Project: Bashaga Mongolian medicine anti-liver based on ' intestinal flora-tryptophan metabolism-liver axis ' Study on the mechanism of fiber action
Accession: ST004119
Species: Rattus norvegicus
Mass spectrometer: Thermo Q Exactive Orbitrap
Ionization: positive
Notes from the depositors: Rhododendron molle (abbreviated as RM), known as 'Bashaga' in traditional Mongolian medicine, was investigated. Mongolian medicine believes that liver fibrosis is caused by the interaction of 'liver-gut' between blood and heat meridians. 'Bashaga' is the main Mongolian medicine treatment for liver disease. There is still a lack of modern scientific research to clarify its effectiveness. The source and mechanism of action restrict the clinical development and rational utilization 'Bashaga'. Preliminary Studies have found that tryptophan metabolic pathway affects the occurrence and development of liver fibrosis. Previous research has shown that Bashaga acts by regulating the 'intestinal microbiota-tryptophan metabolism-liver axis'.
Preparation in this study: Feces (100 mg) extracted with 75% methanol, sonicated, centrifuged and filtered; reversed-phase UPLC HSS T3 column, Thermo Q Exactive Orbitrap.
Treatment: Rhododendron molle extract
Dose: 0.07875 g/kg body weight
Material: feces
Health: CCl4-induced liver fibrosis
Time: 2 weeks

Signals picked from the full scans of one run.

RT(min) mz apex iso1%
8.01 293.2475 1.0e6 23
8.01 433.3314 5.0e5 -
8.01 310.6904 4.1e5 -
8.01 556.3690 3.9e5 -
8.01 437.3417 3.3e5 -
8.01 405.3151 2.6e5 -
8.01 112.9671 1.8e5 -
8.05 383.3308 2.2e6 -
8.05 454.3891 1.7e6 32
8.05 431.3121 1.1e6 19
8.05 455.3517 8.3e5 27
8.05 344.3524 6.7e5 -
8.05 389.2484 5.9e5 -
8.05 413.3045 4.8e5 -
8.05 369.3152 3.4e5 -
8.05 502.3593 3.0e5 -
8.05 191.1067 2.0e5 -
8.08 387.2892 7.0e5 -
8.08 421.3100 5.7e5 -
8.08 467.3149 5.0e5 -
8.08 485.3257 4.9e5 -
8.08 309.6825 2.4e5 -
8.12 481.3290 7.1e5 32
8.12 447.3470 4.1e5 -
8.12 543.2916 2.9e5 -
8.12 280.1636 2.5e5 -
8.12 233.1536 2.2e5 -
8.12 948.5360 1.8e5 -
8.16 554.4206 1.7e6 41
8.16 659.3534 6.3e5 -
8.16 321.2423 4.6e5 -
8.16 407.3155 4.3e5 -
8.19 144.0656 1.7e6 -
8.19 355.2631 1.5e6 25
8.19 272.2584 1.2e6 -
8.19 305.2474 1.1e6 22
8.19 337.2736 9.2e5 -
8.19 323.2580 5.8e5 -
8.19 316.2846 4.9e5 -
8.19 282.2792 4.6e5 -
8.19 501.3034 3.8e5 -
8.19 126.0552 2.6e5 -
8.19 309.2579 2.4e5 -
8.23 393.2612 1.2e6 -
8.23 225.2213 9.1e5 -
8.23 353.2683 7.9e5 24
8.23 385.3465 7.9e5 -
8.23 253.2163 6.6e5 -
8.23 413.3415 5.9e5 -
8.23 183.1746 5.2e5 -
8.23 441.3725 5.0e5 -
8.23 235.2057 4.7e5 -
8.23 203.1431 4.1e5 -
8.23 112.5200 3.8e5 -
8.23 573.3173 2.4e5 -
8.23 403.2840 2.2e5 -
8.23 211.1117 2.0e5 -
8.23 266.9380 2.0e5 -
8.23 219.1380 1.9e5 -
8.27 312.3624 2.3e6 21
8.27 233.1900 1.5e6 -
8.27 391.3358 1.4e6 -
8.27 221.1901 1.3e6 -
8.27 237.2213 1.1e6 -
8.27 544.3374 1.0e6 -
8.27 215.1795 1.0e6 -
8.27 245.1901 1.0e6 -
8.27 411.3259 9.2e5 31
8.27 702.4631 8.9e5 42
8.27 255.2319 8.6e5 -
8.27 405.3002 8.4e5 -
8.27 456.3625 8.3e5 -
8.27 371.3674 8.2e5 -
8.27 259.2056 7.5e5 -
8.27 347.2581 7.4e5 -
8.27 327.2683 7.3e5 -
8.27 149.1326 7.3e5 -
8.27 247.2056 6.6e5 -
8.27 313.2524 6.1e5 -
8.27 229.1951 6.1e5 -
8.27 217.1952 5.9e5 -
8.27 219.2108 5.2e5 -
8.27 395.3311 4.8e5 -
8.27 475.3414 4.7e5 -
8.27 424.3292 4.5e5 -
8.27 786.4475 4.4e5 48
8.27 397.3467 4.2e5 -
8.27 453.3360 3.4e5 -
8.27 177.1275 3.0e5 -
8.27 473.3086 2.8e5 -
8.27 280.6547 2.5e5 -
8.27 477.2982 2.3e5 -
8.27 191.1432 2.2e5 -
8.27 505.3509 1.9e5 -
8.30 407.3307 2.3e6 30
8.30 193.1589 2.2e6 -
8.30 177.1639 2.1e6 -
8.30 175.1483 1.9e6 12
8.30 189.1639 1.8e6 20
8.30 716.4419 1.7e6 31
8.30 415.3031 1.6e6 -
8.30 359.2944 1.6e6 -
8.30 187.1483 1.4e6 -
8.30 221.1537 1.3e6 -
8.30 219.1744 1.3e6 -
8.30 231.1744 1.2e6 -
8.30 203.1795 1.2e6 -
8.30 201.1638 1.2e6 -
8.30 161.1326 9.9e5 -
8.30 207.1745 9.6e5 -
8.30 337.2371 9.5e5 -
8.30 133.1013 9.1e5 -
8.30 343.2632 8.4e5 -
8.30 147.1169 8.3e5 -
8.30 515.3344 8.1e5 -
8.30 204.1384 7.7e5 -
8.30 159.1169 7.1e5 -
8.30 191.1795 6.5e5 -
8.30 173.1327 6.4e5 -
8.30 487.3401 6.3e5 -
8.30 163.1482 6.3e5 -
8.30 119.0859 6.3e5 -
8.30 247.1694 6.3e5 -
8.30 200.2277 6.0e5 -
8.30 145.1013 5.9e5 -
8.30 397.3104 5.7e5 -
8.30 241.2525 4.9e5 -
8.30 495.3083 4.7e5 -
8.30 515.3713 4.5e5 -
8.30 377.3201 4.4e5 -
8.30 213.1637 4.4e5 -
8.30 383.2947 4.2e5 -
8.30 261.1849 4.1e5 -
8.30 185.1326 4.1e5 -
8.30 217.1589 4.1e5 -
8.30 443.3189 3.9e5 -
8.30 464.2888 3.7e5 -
8.30 205.1952 3.6e5 -
8.30 721.3963 3.5e5 -
8.30 572.4355 3.3e5 -
8.30 503.3343 3.1e5 -
8.30 329.2475 3.0e5 -
8.30 647.4497 2.9e5 -
8.30 131.0857 2.9e5 -
8.30 513.3190 2.9e5 -
8.30 389.2680 2.5e5 -
8.30 427.2672 2.4e5 -
8.30 105.0703 2.4e5 -
8.30 804.5306 2.2e5 -
8.30 453.2976 2.1e5 -
8.30 301.2162 2.0e5 -
8.30 207.1381 1.9e5 -
8.30 315.2683 1.8e5 -
8.34 302.6929 1.9e6 43
8.34 466.3684 1.2e6 -
8.34 360.3107 1.2e6 -
8.34 608.4308 9.6e5 38
8.34 689.4002 6.1e5 39
8.34 258.2428 5.0e5 -
8.34 418.2985 4.6e5 -
8.34 201.9758 3.0e5 -
8.34 471.2707 2.8e5 -
8.34 341.3051 2.6e5 -
8.34 465.3577 2.6e5 -
8.34 130.1541 2.3e5 -
8.37 295.2268 2.0e6 21
8.37 317.2087 1.7e6 -
8.37 482.3609 1.6e6 30
8.37 179.1432 8.5e5 -
8.37 267.2318 4.1e5 -
8.37 510.3552 3.4e5 -
8.37 265.1799 2.6e5 -
8.41 377.2690 8.2e5 -
8.41 484.3845 5.1e5 -
8.41 331.2629 3.5e5 -
8.45 372.3835 1.9e6 22
8.45 315.2531 1.5e6 -
8.45 440.3587 6.2e5 -
8.45 221.1172 5.9e5 -
8.45 396.3326 5.6e5 -
8.45 471.3458 5.2e5 -
8.45 161.0962 2.7e5 -
8.45 431.3526 2.7e5 -
8.45 251.2370 1.9e5 -
8.48 441.2999 2.2e6 37
8.48 468.3085 1.5e6 26
8.48 341.2839 1.1e6 -
8.48 373.2729 9.2e5 25
8.48 335.2791 6.5e5 -
8.48 312.2533 6.1e5 -
8.48 429.3366 5.9e5 -
8.48 413.2666 4.9e5 -
8.48 499.3402 4.8e5 -
8.48 112.5200 4.4e5 -
8.48 463.2821 4.2e5 -
8.48 313.2355 4.0e5 -
8.48 291.2529 3.7e5 -
8.48 117.9599 2.2e5 -
8.52 330.2638 2.3e6 -
8.52 351.2505 1.8e6 24
8.52 272.2583 1.5e6 -
8.52 439.3206 1.2e6 40
8.52 396.2043 1.0e6 -
8.52 378.2316 9.8e5 -
8.52 210.1328 9.6e5 -
8.52 717.3958 8.7e5 43
8.52 469.3303 7.8e5 35
8.52 314.2876 5.2e5 -
8.52 165.1276 5.1e5 -
8.52 197.1538 5.1e5 -
8.52 151.1119 4.6e5 -
8.52 353.1774 4.3e5 -
8.52 221.2264 4.2e5 -
8.52 211.1694 4.1e5 -
8.52 111.1172 3.9e5 -
8.52 185.1538 3.7e5 -
8.52 225.1850 3.6e5 -
8.52 183.1380 3.5e5 -
8.52 167.1431 3.3e5 -
8.52 337.2049 3.2e5 -
8.52 169.1224 3.1e5 -
8.52 181.1589 3.1e5 -
8.52 199.1694 3.1e5 -
8.52 153.1275 3.0e5 -
8.52 502.3582 3.0e5 -
8.52 125.1328 2.9e5 -
8.52 389.7501 2.6e5 -
8.52 165.1640 2.6e5 -
8.52 155.1067 2.5e5 -
8.52 739.3764 2.5e5 -
8.52 171.1381 2.0e5 -
8.52 105.0704 1.9e5 -
8.52 385.3096 1.8e5 -
8.52 151.1482 1.8e5 -
8.55 322.2740 7.7e5 25
8.55 453.3572 4.6e5 -
8.55 316.1832 4.1e5 48
8.55 418.2692 3.6e5 68
8.59 311.2580 1.0e6 -
8.59 286.2376 4.6e5 -
8.59 384.3833 3.9e5 -
8.59 373.3103 2.8e5 -
8.59 481.2927 2.7e5 -
8.59 461.3626 2.6e5 -
8.59 163.0754 2.2e5 -
8.63 391.3206 1.5e6 26
8.63 542.3899 6.8e5 -
8.63 265.2527 4.5e5 -
8.63 203.1066 3.7e5 -
8.63 375.2892 3.3e5 -
8.63 365.1360 2.0e5 -
8.63 443.3159 1.9e5 -
8.63 462.3302 1.8e5 -
8.66 484.3423 1.2e6 -
8.66 225.0910 5.0e5 -
8.66 283.2631 4.0e5 -
8.66 247.2421 4.0e5 -
8.66 506.3245 2.0e5 -
8.70 453.3186 1.9e6 -
8.70 427.2820 1.8e6 -
8.70 510.3556 1.4e6 -
8.70 405.2999 1.4e6 -
8.70 303.7008 1.3e6 -
8.70 391.3357 1.1e6 -
8.70 371.2949 1.0e6 -
8.70 498.3636 8.6e5 -
8.70 245.1899 5.2e5 -
8.70 259.2055 4.0e5 -
8.70 209.0960 3.5e5 -
8.70 456.4042 2.8e5 -
8.70 649.4641 2.5e5 -
8.70 109.0228 2.1e5 -
8.70 335.2193 2.1e5 -
8.74 548.3711 7.9e5 -
8.74 481.3287 5.3e5 -
8.74 146.0601 3.4e5 -
8.74 192.0654 2.6e5 -
8.74 166.9909 2.2e5 -
8.77 374.2250 1.9e6 11
8.77 454.3374 1.1e6 -
8.77 508.3763 9.6e5 29
8.77 369.2788 9.2e5 -
8.77 774.4835 8.5e5 42
8.77 747.4422 5.9e5 43
8.77 200.2279 5.6e5 -
8.77 209.1900 5.5e5 -
8.77 387.2892 5.4e5 -
8.77 349.2350 4.4e5 -
8.77 760.5037 3.0e5 -
8.77 331.3035 2.4e5 -
8.77 844.4891 2.0e5 -
8.77 199.1806 1.8e5 -
8.81 383.2944 1.8e6 -
8.81 401.3050 9.3e5 -
8.81 421.3463 7.4e5 -
8.81 407.3307 6.2e5 -
8.81 100.0127 1.8e5 -
8.84 351.2893 2.1e6 -
8.84 423.3256 1.9e6 31
8.84 195.1745 1.8e6 -
8.84 361.2734 1.6e6 -
8.84 333.2789 4.8e5 -
8.84 399.2716 4.5e5 -
8.84 568.3865 3.1e5 -
8.88 410.3115 1.1e6 -
8.88 345.2039 1.0e6 40
8.88 319.2244 9.1e5 23
8.88 391.3206 8.8e5 -
8.88 409.3825 6.6e5 -
8.88 112.5199 5.0e5 -
8.88 546.3718 4.8e5 -
8.88 359.2580 4.1e5 -
8.88 247.1694 3.7e5 -
8.88 377.2665 3.0e5 -
8.88 110.5221 2.5e5 -
8.88 415.2832 2.0e5 -
8.92 427.3892 1.8e6 27
8.92 524.3609 9.4e5 58
8.92 412.4148 6.5e5 -
8.92 455.3524 6.3e5 -
8.92 433.3311 5.8e5 -
8.92 584.2948 3.2e5 -
8.92 327.2343 2.8e5 -
8.92 398.2417 2.6e5 -
8.92 239.2369 2.4e5 -
8.92 312.2897 1.9e5 -
8.95 296.2583 2.2e6 -
8.95 515.3189 1.8e6 29
8.95 313.2735 1.7e6 18
8.95 330.3001 1.4e6 -
8.95 363.2893 1.2e6 -
8.95 331.2841 8.7e5 -
8.95 482.3237 7.8e5 -
8.95 366.2848 7.3e5 -
8.95 305.2473 6.9e5 -
8.95 775.4370 6.5e5 46
8.95 452.3134 5.8e5 -
8.95 323.2579 5.0e5 -
8.95 345.2805 4.7e5 -
8.95 191.1065 2.3e5 -
8.95 388.2220 2.0e5 -
8.99 445.3677 1.3e6 -
8.99 502.3464 9.0e5 66
8.99 215.1793 4.4e5 -
8.99 395.2406 4.1e5 -
8.99 690.4034 2.4e5 -
8.99 264.1595 1.9e5 -
9.03 190.0499 2.1e6 -
9.03 301.1408 1.2e6 -
9.03 480.3349 1.2e6 53
9.03 121.0287 1.2e6 -
9.03 357.2996 7.4e5 -
9.03 285.2787 5.3e5 -
9.03 313.2195 3.8e5 -
9.03 482.8126 3.6e5 87
9.03 251.2369 2.1e5 -
9.06 344.2794 1.8e6 -
9.06 432.3142 1.4e6 -
9.06 458.3215 1.0e6 52
9.06 212.1433 8.3e5 -
9.06 460.7995 6.3e5 -
9.06 898.6088 5.0e5 -
9.06 261.2213 4.1e5 -
9.06 395.2766 3.5e5 -
9.06 486.3679 3.4e5 -
9.06 322.2591 2.5e5 -
9.06 512.7909 1.9e5 -
9.10 195.1745 2.6e6 -
9.10 213.1849 2.5e6 -
9.10 181.1587 2.4e6 -
9.10 199.1694 2.3e6 -
9.10 167.1431 2.2e6 -
9.10 487.3757 2.2e6 40
9.10 185.1537 2.1e6 -
9.10 209.1900 2.0e6 -
9.10 227.2005 2.0e6 -
9.10 171.1380 2.0e6 -
9.10 153.1275 1.9e6 -
9.10 411.3623 1.8e6 32
9.10 139.1118 1.6e6 -
9.10 157.1224 1.5e6 -
9.10 303.1806 1.3e6 -
9.10 301.2736 1.2e6 -
9.10 205.1952 1.2e6 -
9.10 143.1068 1.1e6 -
9.10 286.2740 1.1e6 -
9.10 241.2162 9.4e5 -
9.10 223.2056 9.0e5 -
9.10 149.0962 7.8e5 -
9.10 854.5819 6.7e5 -
9.10 429.3739 4.6e5 -
9.10 401.3418 4.6e5 -
9.10 255.2317 4.1e5 -
9.13 249.1849 1.4e6 -
9.13 263.2006 1.3e6 -
9.13 515.2780 1.2e6 -
9.13 195.1382 1.0e6 -
9.13 810.5563 9.6e5 -
9.13 223.1693 8.2e5 -
9.13 245.2262 7.6e5 -
